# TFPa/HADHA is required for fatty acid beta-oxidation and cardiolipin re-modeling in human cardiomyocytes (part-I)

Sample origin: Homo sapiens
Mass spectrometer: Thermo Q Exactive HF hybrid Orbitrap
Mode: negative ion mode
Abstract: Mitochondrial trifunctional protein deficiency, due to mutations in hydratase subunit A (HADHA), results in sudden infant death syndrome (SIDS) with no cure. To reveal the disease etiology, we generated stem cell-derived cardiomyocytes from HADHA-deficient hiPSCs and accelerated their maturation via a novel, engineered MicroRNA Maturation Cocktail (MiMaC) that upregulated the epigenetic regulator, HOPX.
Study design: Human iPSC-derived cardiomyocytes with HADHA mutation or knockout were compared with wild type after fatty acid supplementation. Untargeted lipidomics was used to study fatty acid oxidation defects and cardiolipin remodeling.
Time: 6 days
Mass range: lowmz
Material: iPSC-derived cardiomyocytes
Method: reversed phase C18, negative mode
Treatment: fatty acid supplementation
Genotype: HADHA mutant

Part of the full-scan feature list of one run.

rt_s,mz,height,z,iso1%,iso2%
3,160.8411,1.1e6,-,-,-
3,116.9333,1.2e6,-,-,-
4,114.9351,2.4e6,-,-,-
4,232.9752,2.2e6,1,7,-
4,116.9275,2.0e6,-,-,-
5,114.9351,2.2e6,-,-,-
5,134.8935,1.7e6,-,-,-
5,116.9273,3.9e6,-,-,-
5,158.9381,1.1e6,-,-,-
6,143.9146,2.0e6,-,-,-
12,116.9273,1.5e6,-,-,-
14,212.0653,1.3e6,-,-,-
21,141.0159,3.5e6,-,-,-
21,255.8222,1.6e6,-,-,-
21,257.8191,1.5e6,-,-,-
21,197.8073,2.6e7,-,-,-
21,195.8103,2.0e7,-,-,-
21,199.8044,1.2e7,-,-,-
21,160.8411,1.1e7,-,-,-
21,162.8414,3.4e6,-,-,-
21,201.8015,2.5e6,-,-,-
21,153.8675,2.5e6,-,-,-
21,155.8646,1.6e6,-,-,-
21,119.9458,1.3e6,-,-,-
21,128.0341,1.2e6,-,-,-
21,174.8387,1.1e6,-,-,-
21,193.8149,1.1e6,-,-,-
21,172.8416,1.1e6,-,-,-
22,231.0177,1.2e7,1,5,-
22,162.8381,9.9e6,1,5,35
22,146.9649,2.8e6,-,-,-
22,187.8602,1.2e6,-,-,-
22,134.8935,8.2e6,-,-,-
22,218.8167,4.4e6,-,-,-
22,220.8137,4.3e6,-,-,-
22,136.8905,2.7e6,-,-,-
22,353.0490,1.3e6,1,29,-
22,135.8936,1.1e6,-,-,-
23,333.0915,4.0e6,1,21,5
23,121.0283,3.7e6,1,8,-
23,187.0063,3.5e6,-,-,-
23,513.1549,2.7e6,1,23,-
23,192.0481,2.3e6,1,8,-
23,116.9273,1.4e6,-,-,-
23,139.0059,1.0e6,-,-,-
23,277.0736,2.3e6,-,-,-
24,215.0322,5.9e7,1,7,33
24,245.0431,1.3e7,-,-,-
24,325.1842,7.6e6,-,-,-
24,377.0856,6.5e6,1,14,-
24,339.1998,3.4e6,-,-,-
24,311.1687,3.4e6,-,-,-
24,341.1088,1.3e6,-,-,-
24,293.1792,1.1e6,-,-,-
24,367.1051,2.1e7,1,15,-
24,179.0553,2.0e7,1,7,-
24,267.0735,1.7e7,1,11,-
24,145.0607,1.3e7,-,-,-
24,391.2887,1.1e7,1,24,2
24,239.0770,9.6e6,1,8,-
24,366.1089,5.1e6,-,-,-
24,135.0301,3.9e6,1,8,-
24,180.0657,3.6e6,-,-,-
24,113.0232,3.1e6,-,-,-
24,161.0446,2.4e6,-,-,-
24,119.0337,2.3e6,-,-,-
24,187.0968,1.9e6,1,12,-
24,143.0338,1.7e6,-,-,-
24,242.0514,1.7e6,-,-,-
24,101.0231,1.7e6,-,-,-
24,214.0480,1.4e6,-,-,-
24,114.0548,1.4e6,-,-,-
24,209.0662,1.3e6,-,-,-
24,117.0181,1.2e6,-,-,-
24,243.0619,1.2e6,-,-,-
25,130.0862,2.1e7,1,5,-
25,310.1508,6.6e6,-,-,-
25,225.0612,4.0e6,1,8,-
25,116.0705,2.9e6,-,-,-
25,269.0879,2.2e6,-,-,-
25,377.2729,1.9e6,1,23,-
25,181.0710,1.5e6,-,-,-
25,148.0427,1.3e6,-,-,-
25,296.1350,1.3e6,-,-,-
25,141.0158,2.4e8,-,-,-
25,305.0231,2.6e7,1,9,2
25,168.0657,2.4e7,1,9,1
25,223.0196,2.2e7,1,6,-
25,387.0262,9.8e6,1,12,-
25,291.0075,8.7e6,1,7,-
25,373.0105,6.0e6,-,-,-
25,212.0896,5.8e6,1,10,-
25,209.0039,3.7e6,-,-,-
25,469.0292,3.5e6,-,-,-
25,455.0137,3.2e6,-,-,-
25,150.0550,2.9e6,-,-,-
25,217.0025,2.7e6,-,-,-
25,358.9950,2.1e6,-,-,-
25,143.0200,2.0e6,-,-,-
25,276.9916,1.9e6,-,-,-
